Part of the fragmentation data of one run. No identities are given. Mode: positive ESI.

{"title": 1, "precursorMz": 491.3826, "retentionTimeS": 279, "mz": [59.0636,100.1121,116.9679,195.0378,371.2287,378.1980,386.9659,413.2379,431.2960,431.3560,431.3862,433.3601,474.3888,491.3831], "intensity": [54,3,3,6,5,2,3,3,5,5,3,6,2,100]}

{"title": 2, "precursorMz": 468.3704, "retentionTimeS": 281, "mz": [59.0639,151.0749,161.1321,189.0935,191.1061,206.1295,410.3191,451.3685,468.3735], "intensity": [11,8,2,4,6,3,100,2,46]}

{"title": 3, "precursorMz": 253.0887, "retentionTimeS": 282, "mz": [59.0642,88.9383,114.9530,116.9687,134.9789,152.9891,195.0363,253.0897], "intensity": [47,3,4,82,7,3,100,11]}

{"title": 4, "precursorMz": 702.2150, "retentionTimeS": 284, "mz": [184.0734,223.0613,266.9986,281.0517,297.0816,341.0183,355.0690,369.2320,371.1016,429.0889,445.1198,667.1757,667.5150,702.2128], "intensity": [11,11,8,14,12,23,57,5,53,40,41,12,6,100]}

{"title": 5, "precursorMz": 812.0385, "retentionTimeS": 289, "mz": [616.1772,617.1799,618.0073,618.1825,812.0369], "intensity": [7,28,12,100,4]}

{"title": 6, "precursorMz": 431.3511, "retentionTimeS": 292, "mz": [116.9685,134.9785,151.0753,152.9895,165.0545,165.0909,166.0938,167.0701,193.0865,195.0360,207.1013,237.0830,413.3421,431.3522], "intensity": [19,3,3,2,2,5,2,16,2,55,3,79,4,100]}

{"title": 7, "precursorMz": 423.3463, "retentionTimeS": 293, "mz": [151.0750,165.0910,177.0911,179.1072,191.1051,205.1202,217.1221,279.1932,293.2127,307.2311,321.2433,373.3102,391.3195,405.3357], "intensity": [61,100,67,24,36,27,22,24,26,22,23,46,50,63]}

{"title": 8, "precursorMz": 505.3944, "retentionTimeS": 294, "mz": [59.0636,165.0906,195.0345,399.3622,403.3570,417.3710,427.3615,445.3063,445.3684,447.3390,447.4034,463.3378,488.3334,505.3967], "intensity": [26,6,6,9,22,7,11,60,35,7,36,7,7,100]}

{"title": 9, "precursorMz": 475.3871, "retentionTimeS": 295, "mz": [59.0636,59.0783,116.9658,151.0739,195.0355,196.0417,281.1466,281.1952,362.1967,401.2455,407.2113,415.3567,440.3290,475.3876], "intensity": [28,4,4,2,7,3,3,3,9,4,3,3,6,100]}

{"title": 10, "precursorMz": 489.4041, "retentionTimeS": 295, "mz": [59.0634,167.0702,177.0919,195.0356,207.1019,237.0813,295.1349,327.2535,328.2530,429.3719,431.3519,448.2432,456.3562,489.4031], "intensity": [21,9,2,3,2,2,1,1,2,7,61,2,4,100]}

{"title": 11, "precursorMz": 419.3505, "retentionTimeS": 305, "mz": [57.0737,71.0874,85.1030,121.0286,127.1484,141.0548,149.0234,153.0547,167.0342,275.1643,293.1758,419.3517], "intensity": [11,27,15,2,19,3,100,32,3,24,9,67]}

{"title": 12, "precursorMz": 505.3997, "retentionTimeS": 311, "mz": [59.0637,137.0587,165.0934,195.0355,403.3589,417.3757,427.3585,445.3014,445.3672,447.4083,463.3728,487.2484,503.7942,505.3980], "intensity": [45,2,4,4,4,3,3,3,26,10,3,2,3,100]}

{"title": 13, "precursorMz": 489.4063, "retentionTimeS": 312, "mz": [59.0642,135.0796,165.0916,167.0716,195.0336,207.0947,237.0812,251.0409,295.1415,328.2605,428.3658,431.3502,447.3717,489.4055], "intensity": [25,1,2,3,1,1,4,3,1,3,4,10,3,100]}

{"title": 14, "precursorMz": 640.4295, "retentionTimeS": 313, "mz": [116.9677,165.0898,195.0356,293.2072,428.3856,429.3719,445.3881,446.3939,557.4037,605.4758,623.3986,640.4270], "intensity": [8,28,100,4,6,35,3,14,2,17,11,53]}

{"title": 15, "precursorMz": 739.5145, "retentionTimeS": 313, "mz": [162.9495,429.3784,444.2171,444.2410,503.2887,540.4780,549.4774,550.4916,556.4457,664.4687,680.3902,680.4431,722.5108,739.5130], "intensity": [1,2,6,1,12,3,4,19,2,2,3,14,1,100]}

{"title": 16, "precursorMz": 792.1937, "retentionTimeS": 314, "mz": [184.0705,339.2805,547.4720,598.1644,607.5418,616.1800,651.5235,674.1886,674.2190,706.0746,707.5784,775.5449,789.6813,792.1946], "intensity": [1,2,1,16,1,6,1,1,1,2,1,1,1,100]}

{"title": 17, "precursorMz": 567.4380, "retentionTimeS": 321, "mz": [59.0645,195.0359,329.0003,371.0618,372.0553,373.0591,373.1883,485.3454,485.3640,507.3263,509.2985,509.3934,549.4080,567.4329], "intensity": [19,8,3,3,3,6,3,3,2,9,42,4,4,100]}

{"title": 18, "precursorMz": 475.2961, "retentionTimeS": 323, "mz": [59.0640,165.0867,195.0345,196.0381,251.0475,256.9646,281.1599,307.1092,363.1722,392.2309,414.9597,419.2351,440.3781,475.2979], "intensity": [8,11,15,9,28,8,8,31,66,8,14,53,20,100]}

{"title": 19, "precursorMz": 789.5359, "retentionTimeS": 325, "mz": [184.0724,444.2201,503.2930,595.2203,599.5056,600.5027,604.5308,727.5042,729.2997,730.5300,731.5449,771.6273,772.5244,789.5383], "intensity": [14,5,5,4,7,51,18,6,4,5,48,4,6,100]}

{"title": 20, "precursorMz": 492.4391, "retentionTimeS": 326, "mz": [59.0644,59.0870,60.0667,60.0828,102.1272,256.1695,390.9729,399.0444,411.0975,429.3692,447.3481,469.3821,475.1761,475.2837], "intensity": [85,6,8,14,13,8,10,20,15,100,67,16,5,16]}

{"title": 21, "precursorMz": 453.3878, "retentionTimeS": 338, "mz": [137.0978,149.0945,165.0905,177.0907,177.1240,187.0359,191.1022,205.1219,259.0639,407.3451,417.3686,417.3813,435.3816,453.3901], "intensity": [1,1,7,1,1,5,2,3,5,1,1,1,18,100]}

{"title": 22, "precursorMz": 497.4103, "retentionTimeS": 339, "mz": [69.0473,165.0905,205.1203,429.3719,456.3136,497.4102], "intensity": [25,42,2,7,1,100]}

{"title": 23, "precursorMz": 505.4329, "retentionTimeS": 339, "mz": [59.0638,151.0735,167.0708,179.0685,209.0811,403.3597,427.3579,428.3661,429.3590,445.3639,447.3792,463.3764,487.3804,505.4365], "intensity": [100,9,36,7,17,8,26,10,8,42,22,14,32,66]}

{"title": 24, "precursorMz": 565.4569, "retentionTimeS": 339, "mz": [59.0632,116.9698,195.0356,196.0410,268.9497,310.9979,329.0079,369.8949,371.0535,372.0573,429.3722,489.3967,548.3322,565.4553], "intensity": [12,5,38,5,5,6,10,3,100,26,10,32,3,47]}

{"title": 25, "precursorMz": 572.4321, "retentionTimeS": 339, "mz": [95.0905,165.0908,205.1171,344.1884,429.3726,447.3804,452.3889,467.3777,480.3889,496.3990,499.1470,526.4186,554.4250,572.4305], "intensity": [1,7,1,2,30,17,1,2,2,1,2,8,6,100]}

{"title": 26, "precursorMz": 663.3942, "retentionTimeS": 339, "mz": [217.0163,383.1466,411.3333,429.3635,439.1935,439.2120,469.3627,495.2591,525.8917,551.3218,551.3489,573.3456,607.3914,663.3942], "intensity": [100,7,3,2,4,7,61,19,3,20,3,4,18,63]}

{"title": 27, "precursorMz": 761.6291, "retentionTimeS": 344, "mz": [184.0733,703.5759,761.6204], "intensity": [30,100,18]}

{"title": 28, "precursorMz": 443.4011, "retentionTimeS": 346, "mz": [59.0639,385.3478,443.3997], "intensity": [100,6,87]}

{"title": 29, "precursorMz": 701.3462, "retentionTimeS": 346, "mz": [184.0726,195.0383,238.9987,264.2641,339.2879,429.3823,460.9499,521.5190,543.5217,594.9550,640.1743,641.1570,655.1351,683.5656], "intensity": [100,26,9,7,3,6,6,14,11,11,15,31,12,20]}

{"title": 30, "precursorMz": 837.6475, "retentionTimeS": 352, "mz": [184.0732,651.5353,652.5389,837.6584], "intensity": [3,9,100,36]}

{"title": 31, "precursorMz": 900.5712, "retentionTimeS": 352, "mz": [184.0726,601.5192,603.5359,652.5382,706.5376,883.7716,900.5718], "intensity": [11,44,22,3,100,4,67]}

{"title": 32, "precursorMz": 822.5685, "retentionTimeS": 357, "mz": [184.0728,493.3917,509.3862,523.3611,523.4702,549.4858,577.5159,617.5117,627.5330,754.5353,764.5592,769.5945,787.6102,805.6157], "intensity": [21,5,6,8,10,12,8,8,12,8,100,5,16,12]}

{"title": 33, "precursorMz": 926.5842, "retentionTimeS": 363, "mz": [184.0737,732.5555,926.5847], "intensity": [11,100,33]}

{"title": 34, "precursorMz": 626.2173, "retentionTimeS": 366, "mz": [195.0354,223.0618,267.0010,281.0528,297.0824,339.2943,341.0230,353.2685,355.0700,371.1014,429.0898,445.1182,591.4930,626.2189], "intensity": [16,21,22,30,10,11,15,10,71,100,20,34,49,86]}

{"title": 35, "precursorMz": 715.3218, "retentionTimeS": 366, "mz": [184.0738,185.0736,238.2214,573.4849,574.4871,574.5223,600.5093,655.1155,655.1390,655.1587,655.2092,673.1663], "intensity": [23,19,8,9,100,9,10,10,18,10,10,14]}

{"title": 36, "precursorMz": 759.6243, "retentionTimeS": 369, "mz": [86.0986,125.0007,184.0736,184.8555,185.0758,496.3406,497.3443,576.5095,757.1671], "intensity": [4,9,100,4,40,3,4,2,16]}

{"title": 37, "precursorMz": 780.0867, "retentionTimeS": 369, "mz": [146.9817,184.0741,185.0775,575.5036,597.4861,721.4799,759.5721,778.0817], "intensity": [14,7,3,20,74,100,7,5]}

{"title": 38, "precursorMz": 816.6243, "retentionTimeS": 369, "mz": [184.0737,758.5706,816.6230], "intensity": [15,100,16]}

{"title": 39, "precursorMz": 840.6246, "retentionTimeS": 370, "mz": [184.0737,655.5609,782.5712,840.6235], "intensity": [12,5,100,20]}

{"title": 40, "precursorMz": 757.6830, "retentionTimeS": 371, "mz": [184.0734,185.0771,575.5106,698.4783,756.1660], "intensity": [100,2,2,3,6]}

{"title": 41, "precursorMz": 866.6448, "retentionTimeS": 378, "mz": [184.0732,808.5872,866.6401], "intensity": [11,100,25]}

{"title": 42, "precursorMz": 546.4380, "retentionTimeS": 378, "mz": [59.0644,164.0825,165.0923,428.3658,488.3875,546.4387], "intensity": [3,2,3,100,17,29]}

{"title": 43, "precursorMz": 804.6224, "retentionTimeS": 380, "mz": [125.0006,184.0733,369.2122,457.2033,522.3591,599.5081,605.5503,621.4865,717.4736,745.4797,746.5712,761.4489,784.5867,786.6047], "intensity": [3,59,3,4,3,3,4,16,3,23,100,11,32,2]}

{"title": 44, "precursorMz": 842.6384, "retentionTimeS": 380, "mz": [184.0733,784.5854,842.6389], "intensity": [12,100,24]}

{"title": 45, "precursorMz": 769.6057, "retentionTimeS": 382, "mz": [184.0731,185.0762,186.0778,579.5345,580.5389,586.4916,626.5253,627.5276,628.5311,710.4892,752.5530,767.1542], "intensity": [74,23,16,11,100,5,6,4,24,29,10,3]}

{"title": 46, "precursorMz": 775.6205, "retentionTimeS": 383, "mz": [184.0731,185.0762,186.0784,361.2751,388.2952,520.3387,521.3445,576.5054,590.5528,672.4772,716.5533,717.5638,743.5802,767.5761], "intensity": [84,21,9,6,5,25,44,7,6,7,11,100,32,8]}

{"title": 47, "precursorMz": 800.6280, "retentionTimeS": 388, "mz": [184.0735,742.5756,800.6277], "intensity": [15,100,16]}

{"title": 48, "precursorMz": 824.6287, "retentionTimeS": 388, "mz": [184.0733,625.5204,766.5760,824.6211], "intensity": [17,3,100,35]}

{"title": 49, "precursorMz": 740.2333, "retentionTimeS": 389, "mz": [184.0730,313.2685,425.2545,535.5090,546.1194,546.4799,551.4963,551.5116,557.5003,557.5270,599.5046,681.4896,705.5738,738.2620], "intensity": [19,12,9,12,10,8,23,7,9,7,100,71,7,8]}

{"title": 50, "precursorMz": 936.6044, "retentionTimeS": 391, "mz": [184.0728,742.5755,936.6002], "intensity": [12,100,40]}

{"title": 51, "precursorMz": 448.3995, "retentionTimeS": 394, "mz": [139.0755,153.0906,169.0859,170.0890,405.3727,406.3765,430.3771], "intensity": [2,3,3,2,9,100,13]}

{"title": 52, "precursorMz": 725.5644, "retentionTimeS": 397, "mz": [203.1788,266.2845,267.2875,269.2270,279.2695,337.2747,361.2749,362.2784,364.2624,365.2653,484.2847,485.2868,584.5137,707.5211], "intensity": [5,6,4,3,4,4,85,100,56,48,5,8,45,10]}

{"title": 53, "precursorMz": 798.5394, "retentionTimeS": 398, "mz": [125.0000,162.9552,184.0729,319.1932,411.0428,615.4773,695.4298,738.4760,739.4704,762.4764,794.5986,796.0475,796.0806,798.5488], "intensity": [1,2,23,1,1,1,2,25,21,1,1,1,2,100]}

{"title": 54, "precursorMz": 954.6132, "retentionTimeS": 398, "mz": [184.0734,760.5873,954.6182], "intensity": [10,100,31]}

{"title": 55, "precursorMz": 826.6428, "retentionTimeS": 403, "mz": [184.0726,185.0760,627.5345,766.4922,767.4915,768.5902,788.4973,788.6049,791.6489,826.6390], "intensity": [20,2,4,6,21,100,3,4,2,40]}

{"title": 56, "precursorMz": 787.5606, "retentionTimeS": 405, "mz": [86.0983,125.0004,184.0735,185.0759,524.3722,525.3758,785.1100], "intensity": [3,7,100,43,2,3,17]}

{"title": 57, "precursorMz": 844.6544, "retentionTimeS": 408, "mz": [184.0737,786.6033,844.6564], "intensity": [13,100,18]}

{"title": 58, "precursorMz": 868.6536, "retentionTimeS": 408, "mz": [184.0736,808.5851,810.6022,868.6522], "intensity": [12,3,100,34]}

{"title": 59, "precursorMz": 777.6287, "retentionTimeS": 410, "mz": [184.0738,185.0754,186.0784,361.2721,362.2773,387.2902,388.2947,390.2785,391.2820,416.2969,560.4014,636.5427,718.5665,719.5790], "intensity": [79,13,9,15,8,72,96,31,29,11,7,55,8,100]}

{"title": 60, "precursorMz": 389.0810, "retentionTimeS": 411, "mz": [116.9688,134.9787,152.9893,195.0370,371.0558], "intensity": [33,5,3,100,16]}

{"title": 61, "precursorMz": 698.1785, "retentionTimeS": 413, "mz": [498.1546,521.1391,523.4711,579.1492,594.1711,638.1582,656.1706,698.1816], "intensity": [3,11,3,2,19,100,7,50]}

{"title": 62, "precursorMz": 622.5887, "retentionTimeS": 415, "mz": [59.0636,262.2543,264.2597,275.2047,331.2374,523.5272,546.5201,562.3609,587.4646,604.6012,605.4703,605.4962,620.6355,622.5909], "intensity": [23,4,2,4,2,6,4,4,10,3,10,10,3,100]}

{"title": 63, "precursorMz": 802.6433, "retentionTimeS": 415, "mz": [184.0727,603.5352,653.5530,744.5905], "intensity": [17,16,2,100]}

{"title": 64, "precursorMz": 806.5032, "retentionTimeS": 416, "mz": [184.0733,343.1942,459.2226,493.3931,507.3637,533.3848,575.5081,591.4992,603.5276,617.5106,748.6157,763.4574,789.6221,806.5055], "intensity": [9,9,4,7,5,15,4,6,3,5,15,27,12,100]}

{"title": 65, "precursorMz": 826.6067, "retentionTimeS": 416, "mz": [184.0723,341.3062,507.3670,525.3781,544.3395,579.5441,603.5307,627.5333,632.1799,766.5275,767.4976,768.5527,809.6479,826.6083], "intensity": [3,2,2,2,3,2,2,22,2,4,4,27,3,100]}

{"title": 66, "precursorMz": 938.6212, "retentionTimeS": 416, "mz": [184.0733,195.0358,603.5369,744.5908,938.6087], "intensity": [10,3,13,100,55]}

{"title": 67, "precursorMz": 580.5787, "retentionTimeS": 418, "mz": [59.0636,71.0914,95.0889,233.1979,313.2715,371.0513,520.9105,522.4973,530.5017,545.4490,562.5203,563.4675,563.5074,580.5792], "intensity": [33,1,1,1,6,4,4,3,2,5,5,5,1,100]}

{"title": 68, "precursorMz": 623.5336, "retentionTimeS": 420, "mz": [59.0636,116.9698,195.0354,325.2406,326.2428,429.3733,434.3336,452.3627,489.3817,490.3996,518.4362,546.4594,563.3008,623.5314], "intensity": [33,4,63,2,4,6,2,11,2,4,2,3,2,100]}

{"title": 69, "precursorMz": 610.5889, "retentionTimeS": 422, "mz": [59.0643,264.2676,311.2569,312.2602,313.2635,337.2729,338.2763,339.2808,534.5243,552.5327,575.4947,593.5059,608.6544,610.5870], "intensity": [72,6,4,7,3,4,6,5,11,3,18,4,3,100]}

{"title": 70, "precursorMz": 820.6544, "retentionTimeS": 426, "mz": [184.0729,762.6017], "intensity": [18,100]}

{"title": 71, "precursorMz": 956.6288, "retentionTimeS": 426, "mz": [184.0725,762.6021,956.6321], "intensity": [10,100,45]}

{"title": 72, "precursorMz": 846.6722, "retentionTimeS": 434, "mz": [184.0724,549.4895,788.6178,846.6618], "intensity": [12,2,100,50]}

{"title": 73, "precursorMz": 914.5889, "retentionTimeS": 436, "mz": [184.0731,195.0344,573.4869,579.5327,590.5907,617.4418,720.5529,782.5553,782.5791,856.6635,879.6698,896.6785,897.6865,914.5873], "intensity": [7,14,6,47,4,3,38,3,4,5,5,11,8,100]}

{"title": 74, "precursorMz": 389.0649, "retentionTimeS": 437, "mz": [116.9686,134.9787,152.9889,195.0364,371.0551,389.0650], "intensity": [34,5,2,100,18,7]}

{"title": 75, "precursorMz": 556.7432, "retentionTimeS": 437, "mz": [114.9567,116.9693,134.9782,195.0354,283.2191,285.2394,313.2830,496.9562,521.4534], "intensity": [14,65,5,55,8,4,56,10,100]}

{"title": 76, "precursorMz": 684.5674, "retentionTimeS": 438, "mz": [195.0366,337.2746,363.2948,387.2894,411.3103,425.3294,439.3417,467.3742,495.4417,509.4562,523.4729,551.4891,667.5280,684.5771], "intensity": [3,2,4,3,22,4,33,24,27,3,10,2,3,100]}

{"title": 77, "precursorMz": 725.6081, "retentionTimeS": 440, "mz": [59.0633,313.2728,321.2119,349.2086,361.2685,437.3710,452.3200,480.3692,605.4487,665.4010,665.4645,690.5765,708.5829,725.6047], "intensity": [10,10,3,3,4,2,4,3,11,6,24,3,5,100]}

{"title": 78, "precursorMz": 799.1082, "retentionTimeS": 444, "mz": [184.0739,217.0182,393.0382,411.0479,587.0587,605.0768,736.5568,781.0897,781.6593,799.1049], "intensity": [35,57,2,100,9,33,2,3,3,18]}

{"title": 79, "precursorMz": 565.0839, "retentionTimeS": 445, "mz": [116.9691,195.0360,268.9491,310.9986,329.0082,353.0451,371.0554,565.0856], "intensity": [3,27,3,6,15,3,100,9]}

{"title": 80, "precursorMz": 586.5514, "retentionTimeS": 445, "mz": [285.2423,286.2462,287.2494,311.2582,312.2616,313.2689,314.2778,315.2799,340.2926,341.2961,549.4869,550.4898,551.4949,569.5059], "intensity": [4,6,4,6,12,15,12,9,7,7,2,3,100,7]}

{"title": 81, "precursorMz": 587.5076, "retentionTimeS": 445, "mz": [286.2484,287.2495,312.2628,313.2660,314.2766,315.2798,316.2809,340.2915,341.2971,550.4928,551.4980,552.4965,570.5050,587.5058], "intensity": [6,5,9,15,12,11,7,4,7,7,6,100,6,55]}

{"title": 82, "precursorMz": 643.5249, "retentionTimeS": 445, "mz": [147.1158,185.1298,195.0315,255.2102,287.2389,339.2903,361.2750,365.3013,397.3084,449.9856,483.4249,524.4678,625.5190,643.5296], "intensity": [1,1,1,9,1,2,1,1,2,1,5,1,13,100]}

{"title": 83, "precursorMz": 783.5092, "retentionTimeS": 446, "mz": [184.0733,217.0182,262.2530,363.2894,395.0719,467.3718,527.3848,576.5103,578.5262,589.4796,603.5883,724.4968,765.6387,783.5109], "intensity": [3,55,4,5,2,2,4,4,4,100,5,2,15,70]}

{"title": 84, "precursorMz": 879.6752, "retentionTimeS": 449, "mz": [217.0176,685.4366,821.6506], "intensity": [8,100,2]}

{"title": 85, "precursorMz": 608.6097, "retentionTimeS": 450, "mz": [59.0642,327.0806,328.0805,383.1413,384.1437,439.2036,440.2076,495.2679,496.2698,550.6273,551.3315,552.3339,573.4863,608.6093], "intensity": [20,7,6,9,13,13,33,29,100,24,8,93,6,31]}

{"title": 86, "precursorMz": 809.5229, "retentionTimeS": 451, "mz": [217.0179,615.1812,615.4979,616.1772,626.5873,750.5811,807.0893,809.5278], "intensity": [19,2,81,6,52,100,3,22]}

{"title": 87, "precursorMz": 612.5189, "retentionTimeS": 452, "mz": [312.2619,313.2740,314.2780,315.2808,337.2753,338.2783,339.2816,340.2932,341.2970,575.5062,576.5074,577.5121,595.5204], "intensity": [3,17,27,18,11,25,21,3,3,3,3,100,9]}

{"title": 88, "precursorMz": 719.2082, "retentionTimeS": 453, "mz": [100.1132,184.0741,319.1942,320.2031,491.3727,495.4323,547.4943,578.5182,604.5321,605.3492,612.2616,658.9896,659.4873,702.4120], "intensity": [15,20,21,21,80,13,14,58,44,29,37,96,100,32]}

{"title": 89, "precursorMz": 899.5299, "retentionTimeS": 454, "mz": [125.0004,184.0737,195.0364,237.0832,264.2701,602.5210,625.4455,643.4543,769.6566,787.6569,881.6738,881.6925,882.6714,899.5342], "intensity": [13,93,21,100,8,8,8,18,12,8,9,10,15,85]}

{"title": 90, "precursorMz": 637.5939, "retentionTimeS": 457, "mz": [263.2376,337.2752,338.2788,339.2909,340.2942,602.5242,620.5352], "intensity": [2,29,34,31,35,100,25]}

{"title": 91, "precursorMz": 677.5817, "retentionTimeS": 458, "mz": [59.0644,379.2904,380.2857,382.2989,489.3935,490.4032,558.1696,579.5365,600.5016,616.1764,617.1823,618.1812,660.5406,677.5820], "intensity": [29,3,2,2,3,6,3,2,1,4,34,5,2,100]}

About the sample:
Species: Homo sapiens
Study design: Lipidomics of subcutaneous white adipose tissue biopsies from patients carrying different hormone-sensitive lipase (HSL) variants. The design compares wild type, heterozygous and knockout HSL carriers.
Method: QTOF positive mode
Material: white subcutaneous adipose tissue
Dataset: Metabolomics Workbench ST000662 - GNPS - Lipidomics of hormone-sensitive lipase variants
